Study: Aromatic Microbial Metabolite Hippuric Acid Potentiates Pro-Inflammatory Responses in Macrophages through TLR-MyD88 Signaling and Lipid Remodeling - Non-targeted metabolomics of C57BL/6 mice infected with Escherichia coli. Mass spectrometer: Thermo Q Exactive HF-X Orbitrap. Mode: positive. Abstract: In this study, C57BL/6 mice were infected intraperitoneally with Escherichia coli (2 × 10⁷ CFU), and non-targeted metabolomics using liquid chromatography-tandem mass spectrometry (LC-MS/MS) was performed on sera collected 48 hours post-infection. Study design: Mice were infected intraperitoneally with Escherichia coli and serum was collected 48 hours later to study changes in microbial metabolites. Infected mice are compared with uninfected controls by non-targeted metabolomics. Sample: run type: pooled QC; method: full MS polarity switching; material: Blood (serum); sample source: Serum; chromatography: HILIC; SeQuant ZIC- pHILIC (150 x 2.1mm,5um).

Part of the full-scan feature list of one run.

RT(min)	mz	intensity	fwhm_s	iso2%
6.78	150.0452	3.1e5	11	-
6.78	134.0815	3.0e5	25	-
6.78	367.1604	2.8e5	16	-
6.79	201.0527	1.3e6	20	-
6.79	111.0444	3.2e5	80	-
6.79	304.0617	2.8e5	17	-
6.81	151.0968	5.4e6	11	-
6.81	175.0717	4.6e6	9	-
6.83	151.0969	5.1e6	11	-
6.83	139.0505	3.9e6	5	-
6.83	109.1015	9.1e5	150	-
6.85	212.0989	3.1e6	5	-
6.85	188.1285	1.7e6	15	-
6.85	212.1028	1.2e6	8	-
6.85	105.0680	8.1e5	13	-
6.85	173.0925	7.8e5	29	-
6.85	155.1070	6.2e5	82	-
6.85	250.0515	5.9e5	61	-
6.85	212.1044	4.9e5	7	-
6.87	119.0165	2.0e6	23	-
6.87	136.0431	9.6e5	19	-
6.89	487.1791	1.8e6	9	-
6.89	58.0655	1.6e6	12	-
6.89	186.0766	9.6e5	35	-
6.89	126.0553	6.2e5	9	-
6.89	232.1184	3.9e5	12	-
6.91	496.3407	5.0e6	5	-
6.91	520.3407	3.1e6	5	-
6.91	158.0452	2.5e6	12	-
6.91	155.0108	1.8e6	19	-
6.91	455.1814	1.4e6	11	-
6.91	88.0396	5.9e5	12	-
6.91	95.0858	4.7e5	36	-
6.91	206.0949	3.5e5	6	-
6.91	113.0478	3.3e5	11	-
6.91	266.0753	3.2e5	14	-
6.93	283.1271	4.1e5	7	-
6.93	216.1236	3.6e5	7	-
6.93	348.0671	3.2e5	12	-
6.93	245.1614	3.0e5	16	-
6.93	197.0538	2.7e5	11	-
6.94	190.0828	5.9e5	9	-
6.94	497.1346	4.7e5	11	-
6.96	204.1348	5.1e6	19	-
6.96	204.0872	2.4e6	33	-
6.96	222.0977	1.1e6	35	-
6.96	304.1761	6.4e5	11	-
6.96	181.0864	4.0e5	13	-
6.96	179.0456	3.3e5	12	-
6.96	131.0455	2.9e5	11	-
6.98	239.1395	5.9e6	104	-
6.98	122.0815	4.0e6	89	-
6.98	245.0774	3.7e6	12	-
6.98	118.0655	3.7e6	6	-
6.98	209.0562	1.1e6	15	-
6.98	267.0593	1.0e6	12	-
6.98	98.9845	7.7e5	38	-
6.98	155.0456	6.6e5	15	-
6.98	104.0624	5.2e5	13	-
6.98	172.0373	4.7e5	19	-
7.00	105.0743	6.8e6	4	-
7.00	188.0672	1.1e6	12	-
7.00	143.0733	6.4e5	6	-
7.00	163.0758	4.7e5	31	-
7.00	188.0641	4.1e5	18	-
7.00	177.0875	3.7e5	8	-
7.02	148.0973	6.4e6	7	-
7.02	212.0898	1.4e6	18	-
7.02	188.0652	8.9e5	10	-
7.02	126.0553	7.2e5	15	-
7.02	205.1051	6.7e5	12	-
7.02	117.0576	5.6e5	10	-
7.02	212.0702	4.8e5	17	-
7.02	249.1854	4.6e5	60	-
7.02	188.0497	4.2e5	11	-
7.02	283.0750	3.3e5	13	-
7.02	317.1115	3.2e5	7	-
7.04	295.1294	7.0e6	8	-
7.04	416.1857	1.8e6	16	-
7.04	188.0751	1.2e6	15	-
7.04	243.0536	1.0e6	17	-
7.04	189.0682	6.6e5	13	-
7.04	142.0655	6.2e5	13	-
7.04	300.1083	4.9e5	9	-
7.04	338.3421	4.8e5	123	-
7.04	246.0807	4.5e5	12	-
7.04	174.1605	4.1e5	20	-
7.04	426.1877	3.6e5	12	-
7.04	332.1710	3.0e5	10	-
7.04	206.1391	2.9e5	6	-
7.04	97.0652	2.7e5	27	-
7.06	133.0611	6.7e6	8	-
7.06	214.0997	1.5e6	74	-
7.06	206.0952	1.4e6	15	-
7.06	72.0810	1.0e6	4	-
7.06	222.1129	5.6e5	79	-
7.06	238.0748	4.4e5	16	-
7.06	211.0972	2.7e5	21	-
7.08	159.0921	6.0e6	13	-
7.08	132.0812	4.2e6	13	-
7.08	91.0545	2.2e6	63	-
7.08	51.2737	2.0e6	15	-
7.08	51.2741	1.6e6	16	-
7.08	240.1429	9.3e5	77	-
7.08	249.0616	9.2e5	19	-
7.08	308.1610	7.6e5	18	-
7.08	149.1006	5.9e5	13	-
7.08	182.0487	4.6e5	9	-
7.08	212.0781	3.8e5	25	-
7.09	144.0812	6.2e6	15	-
7.09	88.0760	4.6e6	16	-
7.09	127.0506	3.8e6	8	-
7.09	170.0605	2.5e6	12	-
7.09	59.0607	2.4e6	75	-
7.09	130.0655	1.2e6	17	-
7.09	205.1073	5.8e5	8	-
7.09	74.0239	5.0e5	12	-
7.09	160.0761	4.9e5	16	-
7.09	212.1053	4.8e5	6	-
7.09	119.0689	4.7e5	11	-
7.09	113.0600	3.4e5	27	-
7.09	158.0816	3.3e5	54	-
7.09	235.0930	3.1e5	9	-
7.09	330.1705	3.0e5	68	-
7.11	188.0660	1.2e6	15	-
7.11	143.0733	7.8e5	10	-
7.11	217.1551	4.9e5	9	-
7.11	139.1122	3.4e5	19	-
7.11	81.0450	3.1e5	7	-
7.11	100.0396	2.9e5	13	-
7.13	141.1139	5.0e6	4	-
7.13	205.0920	1.6e6	16	-
7.13	176.1286	1.1e6	12	-
7.13	118.0827	7.7e5	9	-
7.13	196.0973	5.3e5	13	-
7.13	183.1021	4.1e5	24	-
7.13	115.0544	3.9e5	13	-
7.13	152.0571	3.6e5	10	-
7.13	205.0889	3.4e5	16	-
7.13	205.0751	3.3e5	12	-
7.15	431.1697	4.2e5	16	-
7.15	119.0859	3.7e5	18	-
7.15	188.0510	3.2e5	11	-
7.15	75.0555	3.1e5	13	-
7.17	195.1233	3.5e6	9	-
7.17	215.0947	7.3e5	84	-
7.17	322.1768	4.7e5	11	-
7.17	244.1120	4.2e5	11	-
7.19	146.0605	5.8e6	8	-
7.19	137.0966	2.7e5	10	-
7.21	90.0553	3.1e6	7	-
7.21	84.0811	2.5e6	12	-
7.21	83.0606	1.2e6	109	-
7.21	162.0765	8.8e5	9	-
7.21	153.0761	4.5e5	9	-
7.21	236.1498	3.3e5	8	-
7.21	274.0765	2.9e5	9	-
7.21	126.0666	2.8e5	21	-
7.23	53.0235	1.7e6	66	-
7.23	198.1242	9.9e5	11	-
7.23	334.1866	5.5e5	11	-
7.23	669.1811	4.2e5	20	-
7.23	201.1128	2.9e5	8	-
7.24	122.0847	5.4e6	3	-
7.24	160.0972	2.4e6	17	-
7.24	53.0231	2.1e6	124	-
7.24	159.0657	5.5e5	10	-
7.24	188.1034	4.7e5	9	-
7.24	96.0811	3.7e5	11	-
7.24	289.1399	3.4e5	9	-
7.24	170.1028	3.2e5	9	-
7.26	55.0546	4.2e5	8	-
7.28	77.0915	2.8e6	11	-
7.28	212.1015	1.9e6	119	-
7.28	119.0836	1.1e6	12	-
7.28	345.0934	6.4e5	9	-
7.28	318.9391	3.3e5	16	-
7.30	250.1402	5.3e6	7	-
7.30	235.1657	1.8e6	9	-
7.30	123.0971	9.3e5	11	-
7.30	196.0641	8.2e5	9	-
7.30	159.1133	7.0e5	10	-
7.30	236.1246	5.3e5	6	-
7.30	356.2186	4.0e5	11	-
7.30	276.1270	3.7e5	8	-
7.30	117.7142	3.7e5	9	-
7.30	146.1180	3.2e5	21	-
7.30	127.0757	3.1e5	83	-
7.30	118.4606	2.9e5	10	-
7.32	164.0743	1.9e6	7	-
7.32	134.0581	1.5e6	7	-
7.32	147.0478	1.2e6	8	-
7.32	140.0685	1.1e6	10	-
7.32	134.1179	1.0e6	30	-
7.32	80.0497	8.0e5	25	-
7.32	118.0960	7.0e5	7	-
7.32	329.1746	6.8e5	10	-
7.32	155.0431	6.6e5	7	-
7.32	265.1146	6.3e5	4	-
7.32	118.0936	6.2e5	10	-
